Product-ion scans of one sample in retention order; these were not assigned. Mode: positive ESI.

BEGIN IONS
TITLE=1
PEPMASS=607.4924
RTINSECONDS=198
323.226 100
341.233 23
341.261 4
359.257 2
367.275 5
547.236 3
572.502 5
607.496 54
END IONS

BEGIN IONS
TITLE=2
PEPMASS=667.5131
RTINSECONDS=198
195.047 1
219.173 1
309.212 13
323.224 59
327.220 6
341.233 12
367.296 2
382.260 1
383.243 6
383.256 11
401.257 1
473.258 1
607.495 59
625.078 4
625.502 4
626.100 14
667.515 100
END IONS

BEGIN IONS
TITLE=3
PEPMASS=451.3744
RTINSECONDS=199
59.061 8
151.070 2
191.105 1
389.265 8
391.230 3
416.346 6
416.367 4
434.207 10
434.269 9
451.372 100
END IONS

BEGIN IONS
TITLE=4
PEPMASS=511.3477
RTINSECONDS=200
59.064 100
104.104 24
184.065 21
195.040 44
217.023 35
341.250 58
451.285 17
END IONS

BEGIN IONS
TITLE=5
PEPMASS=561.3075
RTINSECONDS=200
217.017 100
367.280 8
477.066 2
501.269 4
526.392 5
544.419 4
561.306 13
END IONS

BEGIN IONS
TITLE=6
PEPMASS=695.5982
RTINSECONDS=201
59.063 22
195.041 2
217.017 32
351.312 100
411.016 10
411.042 78
411.071 10
517.257 4
635.402 21
635.456 27
695.596 26
END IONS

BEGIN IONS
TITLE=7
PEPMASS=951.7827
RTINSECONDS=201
309.206 9
323.226 14
341.221 1
341.234 1
383.251 3
607.475 3
607.492 12
607.511 2
667.514 100
685.531 1
685.549 2
891.747 11
891.790 13
951.782 32
END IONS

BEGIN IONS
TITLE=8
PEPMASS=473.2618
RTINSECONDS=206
59.063 18
116.971 4
195.037 11
195.068 1
237.086 4
279.092 14
413.257 4
473.262 100
END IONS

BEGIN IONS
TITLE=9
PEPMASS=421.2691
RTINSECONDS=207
59.062 8
157.013 18
169.023 44
185.082 21
214.951 12
257.003 18
260.162 14
314.015 8
326.037 5
341.003 16
386.328 34
391.054 11
404.232 100
421.269 52
END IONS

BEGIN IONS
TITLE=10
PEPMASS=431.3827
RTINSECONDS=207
59.061 8
116.970 25
129.011 5
131.089 7
134.971 4
134.979 5
163.148 4
175.146 6
193.158 11
195.034 63
198.191 2
237.084 100
312.295 5
431.378 65
END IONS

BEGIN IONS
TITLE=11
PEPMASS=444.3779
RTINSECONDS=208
59.063 71
81.089 1
89.062 2
93.073 1
123.119 1
135.121 3
177.111 1
250.175 5
323.231 16
324.227 46
341.236 2
342.230 7
347.317 5
364.341 3
367.219 7
384.245 13
399.246 25
399.304 4
444.378 100
END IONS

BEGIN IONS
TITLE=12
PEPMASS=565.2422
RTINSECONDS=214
59.061 3
116.970 4
128.058 1
147.114 2
159.076 1
192.892 1
195.035 20
215.142 7
223.051 17
234.930 2
241.073 1
243.186 1
268.947 3
271.202 6
279.106 5
279.123 7
282.274 1
295.007 2
310.997 5
321.036 2
329.005 13
329.020 3
353.040 8
371.054 68
377.088 5
381.312 3
397.074 2
453.111 3
453.129 8
509.189 40
547.493 7
565.246 100
END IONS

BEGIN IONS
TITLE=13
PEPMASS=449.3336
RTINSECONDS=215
59.063 100
83.052 2
109.099 3
116.973 8
133.103 4
135.115 1
151.074 5
157.015 3
195.036 31
222.793 2
222.899 7
227.178 9
255.008 8
297.242 15
431.376 23
432.256 5
449.337 86
END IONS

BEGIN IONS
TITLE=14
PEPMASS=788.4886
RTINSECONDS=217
59.063 4
184.073 7
383.236 2
531.269 2
728.327 1
771.354 2
771.547 4
771.560 4
785.965 1
788.492 100
END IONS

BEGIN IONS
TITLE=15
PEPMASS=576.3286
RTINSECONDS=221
119.085 25
133.064 8
241.061 2
243.102 3
263.122 7
279.088 2
279.120 7
279.232 8
307.111 6
361.091 3
397.201 20
411.175 6
411.197 3
479.390 4
523.437 5
531.269 100
558.468 3
559.293 15
559.383 2
559.474 22
576.336 63
END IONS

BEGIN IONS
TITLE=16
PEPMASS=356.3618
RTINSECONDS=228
57.073 3
59.063 100
161.097 8
253.143 22
298.309 18
303.305 5
339.344 5
356.366 47
END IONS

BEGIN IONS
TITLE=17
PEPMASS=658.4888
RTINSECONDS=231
133.066 3
133.079 1
177.090 27
221.130 1
318.189 1
353.203 1
459.255 5
459.283 1
552.170 1
598.413 1
598.444 1
641.461 1
656.378 1
658.485 100
END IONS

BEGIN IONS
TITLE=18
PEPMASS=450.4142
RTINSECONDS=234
57.075 4
59.063 24
89.059 10
133.082 9
145.103 6
151.095 20
155.072 10
173.080 4
195.037 16
217.108 6
252.981 3
265.012 5
267.005 8
267.033 6
273.257 6
279.238 3
281.054 7
283.057 3
283.263 9
329.308 9
341.056 30
347.316 100
353.995 4
377.091 4
387.358 5
409.263 7
415.355 50
432.255 3
433.163 22
433.177 6
433.208 98
433.320 14
433.358 8
433.381 35
433.401 5
450.412 50
END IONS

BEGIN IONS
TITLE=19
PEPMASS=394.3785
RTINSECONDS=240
57.073 1
59.063 100
85.065 2
89.062 6
133.086 11
148.889 5
149.024 8
150.027 2
151.023 1
157.096 5
168.037 1
169.045 1
177.121 3
187.097 2
195.045 3
195.122 37
232.981 22
247.243 3
250.984 3
273.943 2
293.005 25
311.015 2
311.026 1
333.975 3
334.082 2
334.171 3
341.243 10
359.243 3
359.257 5
376.276 4
377.228 2
377.289 7
377.323 44
377.351 4
394.379 51
END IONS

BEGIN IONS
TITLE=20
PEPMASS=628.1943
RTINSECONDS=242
73.051 2
147.065 1
149.046 1
207.031 5
223.064 25
225.040 2
241.074 3
266.998 15
268.979 2
281.050 16
281.082 1
285.005 2
297.084 9
299.063 2
341.016 15
355.068 82
359.031 1
369.926 1
371.099 100
373.087 1
389.106 1
429.087 12
445.118 26
475.294 1
593.154 5
611.167 5
611.319 2
628.190 51
END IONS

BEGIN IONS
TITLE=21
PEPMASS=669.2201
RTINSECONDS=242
59.063 33
195.035 3
579.493 19
603.822 5
669.219 100
END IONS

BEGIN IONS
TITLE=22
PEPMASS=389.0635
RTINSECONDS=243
116.968 26
129.055 1
134.979 4
152.991 3
195.036 100
329.009 3
371.054 24
372.309 2
389.063 9
END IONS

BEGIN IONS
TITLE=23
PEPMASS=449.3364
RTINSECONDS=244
59.064 89
116.967 1
173.136 5
195.031 4
449.336 100
END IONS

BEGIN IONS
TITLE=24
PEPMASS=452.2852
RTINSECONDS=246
59.064 1
59.072 4
60.065 3
81.071 3
85.065 5
89.065 12
93.070 2
101.062 2
123.116 2
133.086 16
174.148 12
177.112 10
239.149 31
323.196 3
361.314 14
417.328 34
417.366 82
417.388 18
434.885 16
435.190 12
435.228 12
435.315 8
435.354 26
435.375 91
435.399 16
452.290 100
END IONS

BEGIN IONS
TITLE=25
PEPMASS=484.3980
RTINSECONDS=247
101.063 18
137.059 4
217.152 5
284.175 2
323.215 4
327.211 8
422.190 14
439.340 2
467.321 61
484.397 100
END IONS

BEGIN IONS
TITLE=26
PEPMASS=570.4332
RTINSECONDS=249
133.065 6
133.086 1
177.091 57
371.209 13
489.464 2
517.451 3
553.406 3
553.463 2
553.483 2
570.436 100
END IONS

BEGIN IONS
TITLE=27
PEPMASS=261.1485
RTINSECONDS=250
98.977 100
99.978 34
140.006 17
141.001 4
141.038 26
159.969 21
159.996 29
176.995 18
186.090 18
200.025 14
201.027 5
220.062 10
226.181 10
244.153 16
END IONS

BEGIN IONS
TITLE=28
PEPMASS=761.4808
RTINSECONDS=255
179.107 4
184.073 4
203.142 2
219.174 90
688.392 3
701.394 1
744.455 17
761.478 100
END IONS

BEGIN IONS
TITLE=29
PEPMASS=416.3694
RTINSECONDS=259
57.076 1
59.064 1
59.068 3
101.057 2
111.046 4
119.085 2
135.083 3
147.093 2
151.096 2
157.107 3
199.070 7
232.985 3
241.184 1
247.209 1
255.170 4
255.196 1
296.203 1
299.144 3
299.159 13
302.144 3
304.090 1
314.979 7
319.268 2
319.287 12
331.035 3
353.306 1
371.223 4
371.311 12
381.321 3
399.176 5
399.254 62
399.335 30
399.357 2
416.373 100
END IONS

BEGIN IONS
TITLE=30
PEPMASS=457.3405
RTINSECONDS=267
59.062 14
59.067 7
138.932 4
168.942 12
180.981 3
195.036 3
197.946 6
214.949 12
215.951 9
230.251 6
232.982 27
293.001 26
293.041 9
311.022 11
314.983 10
314.996 4
328.071 2
337.192 7
344.927 8
353.056 6
353.090 4
396.983 18
397.175 2
439.323 9
440.196 8
440.276 9
440.304 7
457.344 100
END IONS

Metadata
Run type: pooled QC
Method: positive mode
Dataset: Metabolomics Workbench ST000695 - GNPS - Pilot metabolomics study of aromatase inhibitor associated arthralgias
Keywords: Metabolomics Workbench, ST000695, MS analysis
